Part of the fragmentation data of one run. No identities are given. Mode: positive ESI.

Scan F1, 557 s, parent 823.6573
283.269 1; 297.278 2; 298.282 1; 311.291 2; 312.297 2; 539.382 1; 819.716 2; 820.708 1; 823.659 100

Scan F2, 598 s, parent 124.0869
83.063 5; 124.086 100

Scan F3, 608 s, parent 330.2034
83.059 6; 124.085 43; 125.086 5; 135.114 6; 165.114 5; 166.098 11; 166.119 11; 207.124 100; 230.140 9; 231.119 6; 261.129 6; 270.214 7; 289.178 5; 323.900 5

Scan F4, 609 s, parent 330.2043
81.069 10; 124.087 30; 125.075 16; 148.091 27; 165.115 37; 201.874 18; 204.992 11; 207.123 100; 208.130 14; 214.877 13; 231.148 12; 287.201 17; 303.013 12; 309.007 10

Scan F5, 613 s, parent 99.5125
88.005 11; 96.009 63; 97.009 100; 98.008 11

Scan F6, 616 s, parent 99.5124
74.934 3; 79.001 4; 82.996 3; 87.004 84; 88.003 25; 88.023 3; 89.002 3; 91.949 2; 92.945 3; 95.957 5; 96.009 91; 96.115 3; 97.010 100; 98.007 17

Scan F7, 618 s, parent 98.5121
87.002 35; 88.004 12; 96.009 100

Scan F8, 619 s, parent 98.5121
86.008 15; 87.002 49; 87.047 4; 95.870 4; 96.010 100

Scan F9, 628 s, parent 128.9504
114.971 100; 128.950 92

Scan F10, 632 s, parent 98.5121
86.008 43; 87.003 89; 95.012 29; 96.009 100

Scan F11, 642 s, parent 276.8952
151.920 19; 165.896 19; 168.922 31; 169.935 27; 178.925 27; 195.877 21; 198.897 20; 203.938 43; 213.924 100; 215.898 24; 226.894 51; 231.929 63; 236.937 22; 254.947 24

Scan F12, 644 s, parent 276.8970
89.061 20; 169.936 56; 183.912 25; 200.902 20; 201.930 45; 203.941 54; 208.882 28; 211.932 32; 213.925 52; 231.935 100; 235.869 22; 241.881 23; 253.884 43; 254.944 26

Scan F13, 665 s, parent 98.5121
87.005 74; 95.010 40; 96.009 100; 96.913 8

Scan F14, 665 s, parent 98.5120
77.999 10; 84.003 13; 87.005 100; 88.006 10; 90.948 6; 95.010 11; 96.011 39

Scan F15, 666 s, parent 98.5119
84.946 6; 87.004 100; 90.941 7; 95.011 15; 96.009 98

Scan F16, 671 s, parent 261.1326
86.095 7; 167.981 8; 178.922 9; 208.022 11; 225.106 9; 236.950 15; 237.905 10; 259.115 12; 261.131 100

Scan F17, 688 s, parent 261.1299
110.071 13; 155.976 7; 176.116 11; 177.951 6; 203.186 9; 219.967 5; 247.897 4; 261.130 100

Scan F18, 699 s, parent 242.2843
84.087 8; 223.168 10; 242.282 100

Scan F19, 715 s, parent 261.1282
174.087 21; 216.098 13; 232.101 10; 244.105 20; 247.104 8; 259.123 17; 259.309 5; 261.130 100

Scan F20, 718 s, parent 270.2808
135.118 11; 135.173 5; 158.101 8; 197.091 12; 225.141 8; 254.252 13; 270.280 100

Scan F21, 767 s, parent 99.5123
86.975 8; 87.001 34; 88.004 30; 89.001 5; 95.960 3; 96.010 51; 97.009 100; 98.010 16

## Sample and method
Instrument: maXis
This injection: run type: blank
Dataset: AMG 500 09202016
Keywords: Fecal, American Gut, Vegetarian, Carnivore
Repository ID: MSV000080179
